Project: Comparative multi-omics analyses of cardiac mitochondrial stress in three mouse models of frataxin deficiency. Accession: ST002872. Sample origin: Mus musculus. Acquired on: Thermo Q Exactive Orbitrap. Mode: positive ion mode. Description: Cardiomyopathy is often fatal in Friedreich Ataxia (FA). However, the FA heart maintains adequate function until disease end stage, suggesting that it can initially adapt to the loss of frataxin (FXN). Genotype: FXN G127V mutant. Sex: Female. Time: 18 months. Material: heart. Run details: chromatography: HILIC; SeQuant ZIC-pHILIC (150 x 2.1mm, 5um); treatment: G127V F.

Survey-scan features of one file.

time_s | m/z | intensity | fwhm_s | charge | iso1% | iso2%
5 | 139.988 | 4.6e4 | 54 | - | - | -
6 | 181.015 | 1.3e5 | 65 | - | - | -
35 | 271.943 | 2.8e4 | 103 | - | - | -
45 | 129.139 | 2.9e4 | 37 | - | - | -
52 | 114.072 | 3.1e4 | 18 | - | - | -
61 | 183.149 | 2.6e4 | 62 | - | - | -
65 | 122.547 | 2.7e4 | 12 | - | - | -
68 | 114.070 | 5.8e4 | 85 | - | - | -
71 | 114.063 | 5.3e4 | 11 | - | - | -
72 | 322.259 | 2.6e4 | 46 | - | - | -
75 | 360.181 | 2.6e4 | 48 | - | - | -
76 | 122.547 | 3.9e4 | 7 | - | - | -
78 | 114.062 | 5.9e4 | 48 | - | - | -
78 | 171.138 | 5.9e4 | 158 | - | - | -
78 | 120.966 | 2.6e4 | 25 | - | - | -
80 | 268.998 | 2.3e5 | 15 | - | - | -
80 | 271.152 | 2.8e4 | 41 | - | - | -
80 | 299.183 | 2.6e4 | 48 | - | - | -
81 | 163.075 | 2.6e4 | 65 | - | - | -
94 | 393.298 | 7.1e4 | 21 | 1 | 24 | -
94 | 122.547 | 2.9e4 | 12 | - | - | -
105 | 202.969 | 2.6e4 | 21 | - | - | -
106 | 884.544 | 6.2e4 | 8 | 1 | 64 | -
106 | 385.274 | 4.8e4 | 7 | - | - | -
108 | 680.481 | 1.1e5 | 8 | 1 | 42 | -
108 | 708.513 | 9.2e4 | 7 | 1 | 45 | -
108 | 663.454 | 9.0e4 | 8 | 1 | 50 | -
108 | 766.560 | 5.1e4 | 8 | - | - | -
108 | 721.507 | 4.5e4 | 7 | - | - | -
108 | 776.232 | 3.6e4 | 6 | - | - | -
108 | 337.274 | 3.3e4 | 5 | - | - | -
109 | 790.589 | 3.4e5 | 10 | 1 | 40 | 12
109 | 848.631 | 3.2e5 | 9 | 1 | 46 | 14
109 | 906.673 | 1.9e5 | 8 | 1 | 51 | -
109 | 654.332 | 1.7e5 | 10 | 1 | 38 | -
109 | 462.353 | 1.2e5 | 9 | 2 | 45 | -
109 | 491.374 | 8.4e4 | 8 | 2 | 69 | -
109 | 964.715 | 7.7e4 | 8 | 1 | 50 | -
109 | 628.195 | 7.2e4 | 9 | 1 | 63 | -
109 | 695.358 | 4.6e4 | 9 | - | - | -
109 | 702.213 | 4.4e4 | 8 | 1 | 61 | -
109 | 637.305 | 3.8e4 | 5 | - | - | -
109 | 371.101 | 3.4e4 | 9 | - | - | -
109 | 537.536 | 3.4e4 | 8 | - | - | -
109 | 614.484 | 3.0e4 | 5 | - | - | -
109 | 81.047 | 2.5e4 | 30 | - | - | -
110 | 732.547 | 3.5e5 | 9 | 1 | 40 | 13
110 | 434.313 | 2.3e5 | 16 | 1 | 29 | -
110 | 449.349 | 1.5e5 | 19 | 1 | 32 | -
110 | 554.176 | 9.6e4 | 9 | 1 | 39 | 26
110 | 536.166 | 7.5e4 | 11 | - | - | -
110 | 682.363 | 6.3e4 | 8 | - | - | -
110 | 498.400 | 5.3e4 | 10 | - | - | -
110 | 598.453 | 5.0e4 | 9 | - | - | -
110 | 463.131 | 4.6e4 | 6 | - | - | -
110 | 480.157 | 4.2e4 | 11 | - | - | -
110 | 556.406 | 4.1e4 | 9 | - | - | -
110 | 660.490 | 3.2e4 | 8 | - | - | -
110 | 620.437 | 3.2e4 | 8 | - | - | -
111 | 482.369 | 2.2e5 | 13 | 1 | 27 | -
111 | 770.668 | 2.1e5 | 9 | 1 | 56 | 12
111 | 830.570 | 1.7e5 | 10 | 1 | 56 | 29
111 | 540.411 | 1.4e5 | 13 | 1 | 33 | -
111 | 764.519 | 8.1e4 | 9 | - | - | -
111 | 783.663 | 6.1e4 | 9 | 1 | 60 | -
111 | 600.432 | 5.5e4 | 9 | - | - | -
111 | 556.442 | 5.3e4 | 9 | - | - | -
111 | 769.671 | 4.4e4 | 8 | - | - | -
111 | 747.593 | 3.8e4 | 5 | - | - | -
111 | 576.411 | 3.7e4 | 6 | - | - | -
111 | 572.436 | 3.0e4 | 8 | - | - | -
113 | 742.637 | 1.0e5 | 9 | 1 | 50 | -
113 | 542.390 | 9.0e4 | 11 | 1 | 39 | -
113 | 758.569 | 5.3e4 | 10 | - | - | -
113 | 713.448 | 3.9e4 | 5 | - | - | -
113 | 621.418 | 3.3e4 | 8 | - | - | -
113 | 625.395 | 3.3e4 | 8 | - | - | -
113 | 612.183 | 2.9e4 | 14 | - | - | -
114 | 352.153 | 2.2e5 | 15 | - | - | -
114 | 440.358 | 1.2e5 | 13 | 1 | 26 | -
114 | 782.569 | 8.9e4 | 10 | 1 | 52 | -
114 | 904.592 | 7.8e4 | 8 | - | - | -
114 | 392.254 | 7.5e4 | 11 | - | - | -
114 | 836.544 | 7.4e4 | 15 | 1 | 40 | -
114 | 325.201 | 3.7e4 | 8 | - | - | -
114 | 647.409 | 3.6e4 | 6 | 2 | 56 | -
114 | 838.558 | 3.1e4 | 11 | - | - | -
115 | 768.538 | 2.3e5 | 11 | 1 | 44 | -
115 | 473.265 | 2.3e5 | 13 | 1 | 39 | -
115 | 424.327 | 2.3e5 | 15 | 1 | 22 | -
115 | 432.251 | 1.9e5 | 11 | - | - | -
115 | 398.241 | 1.7e5 | 15 | - | - | -
115 | 498.364 | 1.2e5 | 14 | 1 | 25 | -
115 | 563.377 | 1.1e5 | 15 | - | - | -
115 | 584.397 | 1.0e5 | 9 | - | - | -
115 | 484.348 | 9.9e4 | 13 | - | - | -
115 | 528.411 | 8.3e4 | 15 | 1 | 38 | -
115 | 483.353 | 8.2e4 | 11 | - | - | -
115 | 426.305 | 7.9e4 | 11 | - | - | -
115 | 423.324 | 7.2e4 | 15 | - | - | -
115 | 599.264 | 7.2e4 | 11 | - | - | -
115 | 383.269 | 7.0e4 | 9 | - | - | -
115 | 382.316 | 6.3e4 | 15 | - | - | -
115 | 409.281 | 6.2e4 | 9 | - | - | -
115 | 796.572 | 5.9e4 | 8 | - | - | -
115 | 437.194 | 5.5e4 | 20 | - | - | -
115 | 368.264 | 5.1e4 | 7 | - | - | -
115 | 119.086 | 4.9e4 | 7 | - | - | -
115 | 544.406 | 4.8e4 | 7 | - | - | -
115 | 281.138 | 3.9e4 | 9 | - | - | -
115 | 416.268 | 3.9e4 | 10 | - | - | -
115 | 370.273 | 3.3e4 | 5 | - | - | -
116 | 440.322 | 3.0e5 | 13 | 1 | 24 | -
116 | 387.193 | 2.4e5 | 11 | 1 | 27 | -
116 | 366.285 | 1.2e5 | 19 | - | - | -
116 | 404.220 | 1.0e5 | 11 | - | - | -
116 | 445.247 | 7.1e4 | 13 | - | - | -
116 | 301.216 | 6.5e4 | 7 | - | - | -
116 | 442.312 | 5.5e4 | 10 | - | - | -
116 | 589.353 | 5.3e4 | 7 | - | - | -
116 | 287.149 | 4.6e4 | 7 | - | - | -
116 | 703.575 | 4.5e4 | 7 | - | - | -
116 | 357.278 | 3.2e4 | 6 | - | - | -
116 | 390.212 | 2.7e4 | 7 | - | - | -
118 | 304.176 | 3.5e5 | 13 | 1 | 19 | -
118 | 311.126 | 3.2e5 | 15 | 1 | 16 | -
118 | 445.233 | 8.7e4 | 14 | - | - | -
118 | 334.202 | 6.9e4 | 13 | - | - | -
118 | 594.308 | 5.8e4 | 10 | - | - | -
118 | 308.279 | 3.8e4 | 15 | - | - | -
118 | 489.316 | 3.8e4 | 6 | - | - | -
118 | 567.370 | 3.8e4 | 6 | - | - | -
118 | 353.157 | 3.0e4 | 11 | - | - | -
119 | 404.207 | 2.7e5 | 13 | 1 | 23 | -
119 | 387.180 | 2.0e5 | 14 | 1 | 27 | -
119 | 760.462 | 1.9e5 | 14 | 2 | 76 | -
119 | 463.267 | 1.9e5 | 13 | 1 | 23 | -
119 | 521.309 | 1.1e5 | 11 | - | - | -
119 | 527.661 | 1.0e5 | 11 | 3 | 71 | -
119 | 486.364 | 9.3e4 | 11 | - | - | -
119 | 557.012 | 9.0e4 | 14 | - | - | -
119 | 804.488 | 8.9e4 | 10 | 2 | 86 | -
119 | 571.688 | 6.8e4 | 14 | 3 | 96 | -
119 | 414.215 | 6.6e4 | 16 | - | - | -
119 | 472.348 | 5.3e4 | 11 | - | - | -
119 | 498.310 | 4.2e4 | 14 | 3 | 114 | -
120 | 470.369 | 1.8e5 | 15 | - | - | -
120 | 782.474 | 1.6e5 | 14 | 2 | 72 | -
120 | 306.264 | 1.6e5 | 13 | - | - | -
120 | 405.225 | 1.3e5 | 14 | - | - | -
120 | 542.337 | 9.9e4 | 13 | 3 | 76 | -
120 | 291.216 | 8.9e4 | 11 | - | - | -
120 | 487.299 | 8.5e4 | 16 | 2 | 73 | -
120 | 512.986 | 7.7e4 | 14 | 3 | 74 | -
120 | 327.100 | 6.3e4 | 15 | - | - | -
120 | 195.138 | 5.4e4 | 10 | - | - | -
121 | 738.448 | 3.5e5 | 15 | 2 | 58 | -
121 | 443.273 | 2.5e5 | 18 | 2 | 49 | -
121 | 308.243 | 1.6e5 | 13 | - | - | -
121 | 288.253 | 1.4e5 | 13 | - | - | -
121 | 428.322 | 9.6e4 | 14 | - | - | -
121 | 387.235 | 8.1e4 | 11 | - | - | -
121 | 458.332 | 7.6e4 | 11 | - | - | -
121 | 509.312 | 7.5e4 | 15 | - | - | -
121 | 414.306 | 6.8e4 | 13 | - | - | -
121 | 423.275 | 6.5e4 | 16 | - | - | -
121 | 293.195 | 6.2e4 | 23 | - | - | -
121 | 310.222 | 6.0e4 | 13 | - | - | -
121 | 322.186 | 5.7e4 | 10 | - | - | -
121 | 673.914 | 5.4e4 | 15 | - | - | -
121 | 826.500 | 5.0e4 | 13 | - | - | -
121 | 230.175 | 4.7e4 | 11 | - | - | -
121 | 352.269 | 3.8e4 | 8 | - | - | -
121 | 666.427 | 3.2e4 | 8 | - | - | -
121 | 828.514 | 2.9e4 | 8 | - | - | -
123 | 412.327 | 3.4e5 | 13 | 1 | 22 | -
123 | 465.286 | 1.5e5 | 16 | 2 | 42 | -
123 | 329.193 | 9.7e4 | 11 | - | - | -
123 | 235.154 | 7.9e4 | 14 | - | - | -
123 | 250.201 | 6.9e4 | 9 | - | - | -
123 | 83.058 | 5.1e4 | 14 | - | - | -
123 | 585.862 | 4.6e4 | 13 | 2 | 80 | -
123 | 316.212 | 4.4e4 | 10 | - | - | -
123 | 912.537 | 3.9e4 | 9 | - | - | -
123 | 449.299 | 3.2e4 | 8 | - | - | -
124 | 534.349 | 1.0e5 | 14 | - | - | -
124 | 370.280 | 7.9e4 | 11 | - | - | -
124 | 504.302 | 5.5e4 | 8 | - | - | -
124 | 467.302 | 4.2e4 | 9 | - | - | -
125 | 228.196 | 2.8e5 | 13 | - | - | -
125 | 240.181 | 1.9e5 | 9 | - | - | -
125 | 233.175 | 1.7e5 | 13 | - | - | -
125 | 249.170 | 1.7e5 | 10 | - | - | -
125 | 673.412 | 1.6e5 | 18 | - | - | -
125 | 740.464 | 1.4e5 | 14 | 1 | 34 | -
125 | 400.291 | 1.3e5 | 11 | - | - | -
125 | 249.133 | 1.1e5 | 9 | - | - | -
125 | 266.160 | 9.0e4 | 9 | - | - | -
125 | 868.512 | 8.0e4 | 18 | - | - | -
125 | 347.183 | 7.6e4 | 13 | - | - | -
